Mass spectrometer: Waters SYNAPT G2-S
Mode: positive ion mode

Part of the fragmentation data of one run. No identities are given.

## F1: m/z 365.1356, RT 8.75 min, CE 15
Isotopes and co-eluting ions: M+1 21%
-----
131.919 [147]
158.977 [197]
206.190 [270]
219.152 [169]
223.981 [175]
228.188 [152]
255.740 [158]
266.030 [152]
267.012 [192]
267.220 [163]
281.975 [135]
295.855 [259]
325.219 [383]
365.139 [999]
-----

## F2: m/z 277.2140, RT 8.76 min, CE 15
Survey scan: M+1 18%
-----
105.070 [46]
120.082 [72]
121.029 [241]
149.024 [999]
150.030 [82]
150.133 [67]
171.036 [59]
172.040 [43]
195.842 [33]
201.047 [437]
209.761 [41]
212.971 [41]
235.075 [33]
270.170 [74]
-----

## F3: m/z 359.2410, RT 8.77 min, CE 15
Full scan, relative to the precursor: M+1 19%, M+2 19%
-----
120.081 [135]
177.024 [191]
219.174 [227]
224.031 [128]
268.299 [156]
282.805 [206]
288.308 [184]
290.143 [234]
301.883 [149]
309.894 [135]
313.197 [163]
326.803 [284]
359.237 [999]
359.244 [980]
-----

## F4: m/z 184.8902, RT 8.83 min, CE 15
-----
104.048 [739]
122.017 [521]
146.085 [456]
150.129 [999]
171.089 [304]
171.102 [803]
175.793 [543]
-----

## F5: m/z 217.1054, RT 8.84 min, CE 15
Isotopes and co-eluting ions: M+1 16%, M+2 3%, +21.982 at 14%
-----
116.065 [740]
127.056 [389]
131.088 [351]
132.066 [348]
133.076 [351]
144.078 [906]
164.127 [423]
179.083 [333]
202.125 [389]
203.143 [999]
204.062 [333]
-----

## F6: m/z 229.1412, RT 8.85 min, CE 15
-----
104.053 [357]
107.087 [500]
119.071 [340]
127.051 [746]
128.061 [500]
144.064 [340]
147.092 [386]
148.085 [999]
158.055 [704]
170.099 [500]
176.103 [635]
184.072 [340]
201.045 [636]
201.113 [318]
-----

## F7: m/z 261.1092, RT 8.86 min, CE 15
-----
107.076 [764]
135.961 [470]
155.943 [441]
161.134 [676]
162.113 [676]
204.081 [999]
207.085 [764]
-----

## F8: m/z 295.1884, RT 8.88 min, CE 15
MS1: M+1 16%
-----
118.055 [856]
126.045 [785]
132.131 [738]
154.854 [856]
168.124 [879]
174.865 [975]
180.234 [809]
192.138 [714]
195.992 [951]
197.040 [785]
212.796 [880]
258.053 [785]
279.866 [951]
282.062 [999]
-----

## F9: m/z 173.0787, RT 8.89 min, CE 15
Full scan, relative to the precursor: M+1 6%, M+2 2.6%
-----
103.034 [472]
131.076 [999]
132.057 [389]
144.080 [444]
144.095 [805]
159.090 [527]
165.863 [638]
-----

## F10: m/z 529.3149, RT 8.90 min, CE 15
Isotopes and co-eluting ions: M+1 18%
-----
198.084 [537]
204.174 [350]
260.801 [400]
269.082 [412]
303.152 [512]
315.048 [450]
338.951 [362]
396.725 [337]
408.798 [375]
424.030 [812]
480.253 [400]
504.546 [749]
511.442 [450]
529.309 [999]
-----

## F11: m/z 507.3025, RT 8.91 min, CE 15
-----
173.047 [999]
181.110 [524]
184.883 [300]
184.889 [300]
185.098 [575]
203.147 [337]
297.686 [362]
303.099 [325]
315.195 [549]
346.851 [375]
387.316 [649]
429.322 [337]
464.371 [462]
478.537 [400]
-----

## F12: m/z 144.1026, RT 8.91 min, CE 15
-----
103.957 [779]
104.001 [585]
144.103 [999]
-----

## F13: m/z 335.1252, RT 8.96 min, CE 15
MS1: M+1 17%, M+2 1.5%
-----
122.987 [724]
134.100 [999]
199.073 [843]
212.098 [962]
246.014 [592]
256.102 [814]
256.175 [666]
276.097 [666]
291.139 [703]
295.128 [629]
321.789 [629]
-----

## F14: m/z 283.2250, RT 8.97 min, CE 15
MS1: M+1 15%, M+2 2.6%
-----
138.970 [646]
144.068 [999]
144.074 [292]
162.126 [884]
169.923 [714]
184.177 [510]
184.886 [578]
186.089 [680]
268.263 [510]
283.228 [986]
-----

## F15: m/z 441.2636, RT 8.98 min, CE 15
-----
135.007 [629]
161.023 [962]
184.885 [278]
184.893 [500]
216.903 [351]
224.026 [611]
270.828 [592]
292.135 [426]
307.852 [796]
311.302 [684]
330.882 [278]
331.803 [444]
339.245 [314]
339.301 [999]
-----

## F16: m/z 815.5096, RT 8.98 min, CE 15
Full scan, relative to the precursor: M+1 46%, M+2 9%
-----
144.928 [331]
381.721 [319]
432.194 [293]
461.731 [293]
527.993 [344]
560.624 [293]
571.730 [319]
580.634 [382]
586.675 [293]
589.659 [421]
758.466 [293]
782.459 [306]
815.499 [869]
815.514 [999]
-----

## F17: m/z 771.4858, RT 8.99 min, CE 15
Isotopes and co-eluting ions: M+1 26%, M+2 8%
-----
134.945 [108]
331.184 [89]
371.855 [139]
379.062 [108]
395.009 [89]
447.757 [96]
486.290 [120]
498.745 [104]
508.136 [93]
509.788 [93]
557.736 [93]
588.714 [166]
638.741 [147]
771.485 [999]
-----

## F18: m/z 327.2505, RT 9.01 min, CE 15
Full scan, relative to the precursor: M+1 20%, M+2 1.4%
-----
101.972 [153]
123.043 [126]
128.063 [133]
137.851 [134]
153.860 [137]
173.092 [134]
173.918 [153]
184.067 [137]
290.006 [173]
290.108 [161]
291.849 [177]
296.120 [153]
317.668 [157]
327.253 [999]
-----

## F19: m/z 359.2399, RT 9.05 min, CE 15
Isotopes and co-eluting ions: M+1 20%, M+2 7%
-----
117.069 [70]
184.890 [56]
185.894 [73]
204.137 [65]
218.952 [58]
226.851 [46]
302.196 [63]
315.159 [41]
320.153 [39]
326.833 [44]
342.244 [53]
351.098 [41]
353.004 [56]
359.240 [999]
-----

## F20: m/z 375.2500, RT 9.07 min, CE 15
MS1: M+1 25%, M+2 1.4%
-----
144.099 [114]
239.302 [112]
262.032 [104]
302.936 [110]
321.100 [92]
321.334 [94]
323.237 [94]
327.280 [94]
328.045 [98]
336.804 [120]
350.278 [150]
355.912 [134]
363.334 [90]
375.249 [999]
-----

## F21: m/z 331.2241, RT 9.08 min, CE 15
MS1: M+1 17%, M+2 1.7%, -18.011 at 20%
-----
117.073 [751]
155.966 [726]
215.960 [525]
226.052 [776]
234.181 [601]
238.755 [876]
240.084 [901]
259.106 [525]
266.968 [476]
273.079 [651]
273.167 [550]
284.208 [700]
292.228 [601]
331.224 [999]
-----

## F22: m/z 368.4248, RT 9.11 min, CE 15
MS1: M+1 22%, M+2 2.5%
-----
139.133 [38]
175.018 [62]
184.890 [78]
185.888 [44]
222.902 [42]
291.166 [44]
302.886 [48]
306.828 [60]
310.165 [74]
324.685 [39]
325.132 [60]
327.979 [44]
368.421 [445]
368.427 [999]
-----

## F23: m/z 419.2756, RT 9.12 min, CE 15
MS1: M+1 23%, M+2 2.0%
-----
123.118 [178]
136.120 [290]
148.000 [145]
173.061 [208]
184.891 [326]
216.926 [199]
226.946 [172]
292.307 [172]
293.137 [326]
341.265 [250]
341.273 [198]
353.198 [172]
376.280 [226]
419.279 [999]
-----

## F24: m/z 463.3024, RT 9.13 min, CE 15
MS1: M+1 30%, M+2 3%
-----
142.941 [159]
174.016 [192]
184.890 [218]
199.914 [278]
200.863 [274]
201.857 [132]
237.083 [152]
242.849 [205]
255.160 [152]
261.150 [132]
373.145 [152]
408.311 [159]
460.416 [291]
463.303 [999]
-----

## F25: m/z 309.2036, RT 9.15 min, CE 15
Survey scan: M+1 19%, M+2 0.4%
-----
106.906 [715]
120.929 [481]
162.070 [481]
163.960 [542]
184.889 [612]
215.216 [654]
220.858 [801]
227.215 [604]
235.229 [518]
250.165 [999]
266.325 [579]
278.143 [900]
299.691 [542]
303.771 [567]
-----

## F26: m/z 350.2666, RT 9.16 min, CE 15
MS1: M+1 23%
-----
104.992 [285]
115.094 [285]
147.102 [414]
174.056 [999]
175.917 [385]
193.159 [457]
217.086 [685]
221.151 [471]
254.996 [285]
255.803 [414]
277.741 [385]
286.060 [357]
298.827 [414]
310.202 [328]
-----

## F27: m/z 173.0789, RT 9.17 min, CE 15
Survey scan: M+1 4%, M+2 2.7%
-----
117.057 [533]
120.079 [714]
132.085 [429]
132.091 [571]
139.033 [628]
146.090 [714]
146.100 [828]
160.077 [999]
173.081 [970]
-----

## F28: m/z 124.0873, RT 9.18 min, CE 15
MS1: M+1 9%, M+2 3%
-----
106.067 [350]
124.088 [999]
-----

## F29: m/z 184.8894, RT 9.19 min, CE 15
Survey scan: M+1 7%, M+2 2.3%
-----
105.045 [302]
118.065 [999]
128.046 [377]
128.059 [339]
145.078 [427]
157.078 [471]
166.085 [358]
-----

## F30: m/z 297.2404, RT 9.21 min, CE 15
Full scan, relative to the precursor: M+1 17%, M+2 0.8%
-----
105.049 [308]
105.076 [204]
117.040 [282]
121.917 [209]
123.956 [209]
164.819 [324]
184.965 [204]
211.757 [266]
217.139 [198]
230.228 [271]
232.893 [214]
256.720 [183]
259.116 [193]
297.242 [999]
-----

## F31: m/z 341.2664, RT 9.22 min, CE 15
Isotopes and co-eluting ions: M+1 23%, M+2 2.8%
-----
144.929 [22]
147.082 [46]
173.071 [23]
173.077 [24]
189.127 [26]
217.103 [27]
267.873 [27]
283.263 [25]
286.159 [35]
287.144 [26]
298.279 [29]
301.078 [25]
306.190 [48]
341.265 [999]
-----

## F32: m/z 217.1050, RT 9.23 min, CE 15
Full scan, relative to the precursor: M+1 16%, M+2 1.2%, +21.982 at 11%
-----
119.086 [888]
135.076 [703]
144.072 [555]
150.064 [666]
162.103 [592]
162.131 [592]
172.075 [999]
187.097 [851]
189.126 [666]
201.852 [555]
202.159 [703]
-----

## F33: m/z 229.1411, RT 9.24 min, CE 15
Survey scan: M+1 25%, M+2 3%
-----
103.053 [247]
104.053 [317]
130.975 [176]
139.935 [200]
146.070 [364]
157.098 [458]
173.069 [458]
173.124 [999]
176.124 [235]
187.151 [223]
189.140 [165]
229.140 [200]
-----

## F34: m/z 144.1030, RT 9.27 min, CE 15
-----
104.049 [317]
133.057 [228]
144.104 [999]
-----

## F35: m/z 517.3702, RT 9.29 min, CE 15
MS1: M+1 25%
-----
152.846 [13]
184.978 [11]
230.963 [9]
236.163 [10]
274.047 [11]
327.230 [11]
359.776 [10]
367.273 [18]
368.449 [10]
382.329 [9]
403.765 [11]
462.392 [16]
465.359 [12]
517.370 [999]
-----

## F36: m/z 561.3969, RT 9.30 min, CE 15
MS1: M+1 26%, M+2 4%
-----
159.939 [74]
161.084 [56]
178.970 [49]
184.891 [92]
198.825 [54]
263.199 [59]
272.066 [61]
290.205 [52]
345.848 [72]
356.871 [77]
424.747 [51]
490.431 [85]
529.377 [52]
561.394 [999]
-----

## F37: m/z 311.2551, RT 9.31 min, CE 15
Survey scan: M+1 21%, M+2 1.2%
-----
107.085 [393]
129.068 [256]
180.057 [273]
184.888 [273]
190.095 [325]
211.071 [325]
217.214 [496]
241.117 [718]
245.111 [444]
253.080 [393]
257.155 [256]
268.262 [564]
311.251 [999]
311.258 [411]
-----

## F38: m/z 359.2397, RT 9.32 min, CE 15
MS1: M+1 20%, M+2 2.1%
-----
119.085 [24]
174.128 [26]
184.887 [63]
215.178 [24]
218.087 [40]
222.912 [33]
239.022 [23]
253.233 [35]
257.283 [28]
282.867 [20]
301.090 [35]
342.819 [23]
343.172 [24]
359.241 [999]
-----

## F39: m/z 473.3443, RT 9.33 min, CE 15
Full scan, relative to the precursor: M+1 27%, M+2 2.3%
-----
119.006 [36]
136.122 [45]
173.061 [39]
184.890 [53]
200.863 [69]
219.159 [35]
222.910 [31]
297.234 [47]
300.828 [34]
304.858 [31]
312.694 [43]
375.198 [39]
409.493 [53]
473.344 [999]
-----

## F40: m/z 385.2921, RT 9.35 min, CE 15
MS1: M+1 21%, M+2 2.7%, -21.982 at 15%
-----
117.875 [65]
150.840 [91]
184.887 [180]
254.887 [65]
278.134 [65]
296.264 [78]
324.981 [67]
325.093 [65]
335.691 [85]
352.347 [65]
362.428 [68]
373.019 [68]
379.348 [86]
385.292 [999]
-----

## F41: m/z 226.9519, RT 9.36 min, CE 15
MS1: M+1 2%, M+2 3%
-----
132.066 [999]
134.101 [571]
141.065 [541]
142.055 [761]
143.088 [904]
160.089 [500]
166.121 [666]
184.096 [357]
-----

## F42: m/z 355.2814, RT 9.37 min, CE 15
-----
144.060 [599]
216.166 [363]
216.970 [345]
245.139 [454]
250.223 [436]
295.676 [582]
297.107 [509]
312.055 [745]
315.096 [363]
334.715 [999]
335.988 [582]
340.222 [582]
349.253 [327]
355.284 [702]
-----

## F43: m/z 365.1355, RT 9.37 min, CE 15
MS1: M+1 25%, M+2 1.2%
-----
133.020 [163]
133.037 [140]
149.063 [222]
154.123 [133]
175.848 [192]
179.083 [148]
182.062 [111]
184.891 [185]
184.979 [118]
224.929 [207]
245.876 [185]
338.223 [155]
351.269 [281]
365.137 [999]
-----

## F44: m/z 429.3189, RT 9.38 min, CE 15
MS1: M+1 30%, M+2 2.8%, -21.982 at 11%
-----
150.120 [371]
158.961 [356]
158.966 [999]
168.109 [549]
182.054 [468]
227.024 [306]
227.199 [484]
311.289 [420]
317.138 [678]
317.163 [306]
340.046 [323]
344.785 [306]
402.148 [306]
429.323 [928]
-----

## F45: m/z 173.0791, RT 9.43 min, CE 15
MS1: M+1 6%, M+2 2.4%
-----
104.049 [497]
116.061 [321]
118.078 [258]
119.061 [306]
132.079 [480]
132.084 [592]
133.066 [451]
146.098 [322]
150.047 [338]
159.105 [999]
160.109 [532]
-----

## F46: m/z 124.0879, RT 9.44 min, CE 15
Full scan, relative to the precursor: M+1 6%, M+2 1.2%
-----
107.062 [468]
124.088 [999]
-----

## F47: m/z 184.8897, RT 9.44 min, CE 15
-----
110.077 [999]
131.072 [472]
133.078 [562]
142.052 [692]
156.083 [660]
171.092 [598]
-----

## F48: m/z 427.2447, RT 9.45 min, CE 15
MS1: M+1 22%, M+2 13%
-----
186.919 [375]
218.108 [479]
219.000 [479]
227.026 [395]
242.940 [395]
248.059 [395]
260.089 [708]
290.803 [936]
311.291 [444]
311.301 [848]
314.138 [999]
369.234 [395]
409.332 [541]
427.249 [957]
-----

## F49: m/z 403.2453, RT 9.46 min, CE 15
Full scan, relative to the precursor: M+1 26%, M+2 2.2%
-----
153.072 [310]
154.077 [285]
167.069 [410]
184.891 [335]
185.890 [447]
200.861 [999]
245.111 [385]
252.947 [248]
267.057 [285]
289.047 [385]
295.151 [285]
297.177 [236]
332.101 [236]
351.155 [397]
-----

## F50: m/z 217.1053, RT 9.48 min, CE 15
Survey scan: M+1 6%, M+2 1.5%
-----
104.086 [500]
108.053 [620]
110.996 [545]
120.082 [484]
131.016 [652]
134.176 [802]
163.033 [439]
175.205 [515]
178.122 [575]
180.794 [439]
207.090 [439]
208.159 [741]
209.182 [696]
217.106 [999]
-----

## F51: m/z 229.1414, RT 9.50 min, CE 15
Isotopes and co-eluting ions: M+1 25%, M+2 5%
-----
145.080 [530]
150.045 [510]
151.038 [999]
154.066 [510]
159.075 [387]
162.103 [589]
186.062 [449]
187.103 [591]
188.145 [608]
188.910 [428]
189.054 [424]
189.114 [591]
199.104 [428]
229.138 [591]
-----

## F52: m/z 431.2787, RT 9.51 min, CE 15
-----
139.004 [370]
158.969 [245]
184.888 [999]
203.012 [599]
226.951 [360]
234.184 [272]
243.262 [250]
261.030 [240]
262.870 [229]
338.923 [240]
367.187 [316]
374.257 [229]
394.905 [261]
405.983 [316]
-----

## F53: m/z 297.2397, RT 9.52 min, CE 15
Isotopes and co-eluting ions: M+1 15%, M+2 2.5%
-----
129.069 [563]
134.067 [500]
168.983 [533]
172.102 [466]
176.121 [999]
184.885 [599]
187.914 [733]
194.022 [466]
199.122 [633]
236.142 [932]
243.101 [833]
256.266 [866]
280.145 [500]
-----

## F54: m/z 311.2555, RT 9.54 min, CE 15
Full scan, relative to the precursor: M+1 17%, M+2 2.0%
-----
105.059 [71]
138.114 [78]
146.851 [171]
183.112 [98]
186.952 [82]
217.825 [96]
218.888 [134]
222.800 [71]
228.112 [73]
248.808 [86]
251.769 [90]
255.052 [77]
292.807 [71]
311.256 [999]
-----

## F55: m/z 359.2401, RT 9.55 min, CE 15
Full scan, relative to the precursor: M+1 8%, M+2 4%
-----
120.108 [32]
137.832 [26]
184.892 [42]
187.049 [30]
207.101 [39]
224.036 [26]
226.759 [24]
227.030 [24]
228.763 [24]
283.287 [30]
317.179 [28]
320.202 [53]
331.724 [34]
359.238 [999]
-----

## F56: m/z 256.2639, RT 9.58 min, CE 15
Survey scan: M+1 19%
-----
102.093 [355]
107.061 [400]
145.089 [504]
174.093 [422]
175.124 [999]
189.075 [733]
201.138 [932]
202.136 [311]
213.072 [355]
214.108 [577]
218.079 [333]
256.268 [621]
-----

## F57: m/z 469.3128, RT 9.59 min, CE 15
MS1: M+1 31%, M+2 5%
-----
128.955 [195]
157.024 [200]
185.135 [259]
200.861 [564]
294.064 [188]
321.100 [270]
340.831 [447]
345.139 [364]
360.335 [188]
402.066 [188]
429.200 [294]
430.197 [306]
460.204 [329]
469.314 [999]
-----

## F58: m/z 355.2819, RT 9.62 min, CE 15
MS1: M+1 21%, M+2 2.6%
-----
103.078 [32]
174.019 [27]
182.864 [34]
195.176 [23]
215.250 [28]
224.756 [21]
244.257 [24]
257.105 [20]
277.349 [28]
293.354 [31]
328.049 [20]
329.034 [23]
349.078 [20]
355.282 [999]
-----

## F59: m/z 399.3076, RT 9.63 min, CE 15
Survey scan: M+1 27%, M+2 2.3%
-----
139.106 [43]
200.073 [33]
218.965 [53]
234.027 [56]
236.964 [37]
247.014 [38]
262.799 [41]
283.269 [33]
312.751 [32]
345.240 [30]
352.974 [33]
357.139 [59]
383.405 [40]
399.308 [999]
-----

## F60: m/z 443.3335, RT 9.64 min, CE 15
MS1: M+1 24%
-----
106.953 [131]
122.968 [80]
149.071 [94]
177.076 [98]
184.892 [80]
202.862 [94]
244.886 [112]
270.811 [156]
354.811 [91]
377.031 [98]
385.266 [83]
397.753 [83]
411.306 [83]
443.334 [999]
-----
